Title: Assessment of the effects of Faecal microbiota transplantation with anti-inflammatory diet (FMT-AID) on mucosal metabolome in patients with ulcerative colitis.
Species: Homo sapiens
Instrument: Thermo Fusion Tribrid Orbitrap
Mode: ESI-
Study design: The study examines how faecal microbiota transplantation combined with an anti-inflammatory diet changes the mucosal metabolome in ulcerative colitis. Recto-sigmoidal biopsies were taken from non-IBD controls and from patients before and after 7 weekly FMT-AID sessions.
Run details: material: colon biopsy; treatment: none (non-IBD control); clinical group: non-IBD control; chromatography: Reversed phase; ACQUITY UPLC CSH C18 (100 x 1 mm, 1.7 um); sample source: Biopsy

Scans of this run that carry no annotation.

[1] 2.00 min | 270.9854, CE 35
96.9595	45
108.0197	101
118.9261	32
151.0252	999

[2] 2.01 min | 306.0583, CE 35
61.9878	999

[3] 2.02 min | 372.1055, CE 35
128.0345	999

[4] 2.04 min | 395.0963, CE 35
108.0197	76
151.0253	999

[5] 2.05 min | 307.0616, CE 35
61.9878	999
62.9849	47

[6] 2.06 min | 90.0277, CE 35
52.7235	54
55.6974	59
60.8799	51
61.8990	52
66.6165	52
70.2845	49
73.5050	52
77.4036	51
85.0400	57
90.0272	999

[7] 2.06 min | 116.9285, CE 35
73.0289	123
99.0081	57
99.9251	833
116.9278	999

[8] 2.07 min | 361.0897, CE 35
99.0082	34
116.9277	999
117.0182	724

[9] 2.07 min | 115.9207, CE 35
72.0448	31
74.8826	28
98.0238	37
99.9251	901
115.9200	999

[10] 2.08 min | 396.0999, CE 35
108.0197	80
151.0252	999
152.0222	131
152.0286	468

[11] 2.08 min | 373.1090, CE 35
128.0345	999
129.0378	515
151.0251	31
243.0607	36
338.1707	51

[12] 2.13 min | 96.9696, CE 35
78.9584	999
79.9568	59
96.9689	112

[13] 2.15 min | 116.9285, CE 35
73.0290	87
99.0081	28
99.9251	879
116.9278	999

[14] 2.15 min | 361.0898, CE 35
99.9252	31
116.9275	999
117.0183	290

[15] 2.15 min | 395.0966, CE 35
108.0197	75
151.0252	999

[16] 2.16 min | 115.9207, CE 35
98.0240	36
99.9251	948
115.9200	999

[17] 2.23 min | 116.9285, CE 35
99.9251	878
116.9278	999

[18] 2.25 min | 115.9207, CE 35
70.0060	45
74.0243	42
98.0241	91
99.9251	848
109.9615	39
115.9199	999

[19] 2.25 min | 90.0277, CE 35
52.4645	52
52.5711	57
61.2380	53
68.8622	53
72.3439	53
77.2765	61
83.9433	50
84.7438	56
90.0271	999

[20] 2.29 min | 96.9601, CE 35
78.9584	999
79.9567	64
96.9594	184

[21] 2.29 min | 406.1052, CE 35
87.9247	40
89.9403	41
101.9402	66
145.9299	80
185.0134	462
187.0290	123
203.0239	133
231.0187	999
314.0921	35

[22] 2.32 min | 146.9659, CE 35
61.9878	999
85.0289	31
89.0237	62
101.0043	34
102.9313	45
146.9649	54

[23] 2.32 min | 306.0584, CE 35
61.9877	834
72.0592	261
95.9870	254
98.0003	547
103.1157	263
128.0348	368
130.9428	306
143.0453	999
160.0069	316
209.8606	303
210.1408	264
216.0271	268

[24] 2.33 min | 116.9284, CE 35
99.9251	881
116.9277	999

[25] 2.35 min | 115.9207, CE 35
72.0164	47
72.0450	47
90.9451	51
98.0240	109
99.9251	999
115.9200	937

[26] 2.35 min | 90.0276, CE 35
56.6738	59
75.8094	66
79.1333	55
90.0271	999

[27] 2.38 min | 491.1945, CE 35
87.9247	40
89.9403	67
106.9432	45
174.9300	33
184.9770	125
185.0134	559
187.0291	155
203.0240	139
217.0031	39
231.0187	922
256.0264	85
257.0346	57
270.0661	135
270.1015	47
273.0521	37
314.0556	226
314.0897	60
315.0636	37
316.0738	169
316.1074	999
401.1971	39

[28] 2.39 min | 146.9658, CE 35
61.9878	999
87.0080	35
89.0235	51
146.9650	65

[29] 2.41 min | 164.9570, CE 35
78.9584	801
96.9595	260
96.9689	999
136.9315	63

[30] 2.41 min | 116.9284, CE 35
99.9251	859
116.9278	999

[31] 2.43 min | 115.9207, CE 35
98.0240	62
99.9252	820
115.9200	999

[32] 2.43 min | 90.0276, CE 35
54.6311	54
55.7105	53
55.7840	52
56.1227	65
61.1784	55
64.5362	53
87.9018	68
90.0272	999

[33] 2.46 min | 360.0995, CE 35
58.0855	60
65.8865	60
75.9863	57
78.9585	73
89.9403	110
96.9688	55
115.0030	59
133.9152	59
181.8197	57
182.9973	74
184.9772	346
185.0135	999
187.0288	137
203.0237	353
227.0112	81
231.0187	766
245.8680	76
270.0660	329
306.8138	70
314.0550	88

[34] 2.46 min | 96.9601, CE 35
78.9585	999
79.9568	76
96.9594	220

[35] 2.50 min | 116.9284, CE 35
99.9251	890
116.9278	999

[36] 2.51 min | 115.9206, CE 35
72.0449	30
88.9428	30
98.0240	85
99.9251	952
115.9200	999

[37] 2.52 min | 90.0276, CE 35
52.0990	52
56.5038	52
62.8920	48
67.0194	52
70.2146	56
74.1987	50
80.4619	56
82.8480	55
90.0272	999

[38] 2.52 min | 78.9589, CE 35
51.2089	61
53.8049	61
56.6532	69
56.7979	59
58.8401	63
72.8838	55
75.1535	66
75.1657	65
77.0715	57
78.9584	999

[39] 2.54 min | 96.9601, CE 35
78.9584	999
79.9567	85
96.9594	207

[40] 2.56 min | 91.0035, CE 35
50.3707	999
66.0703	933
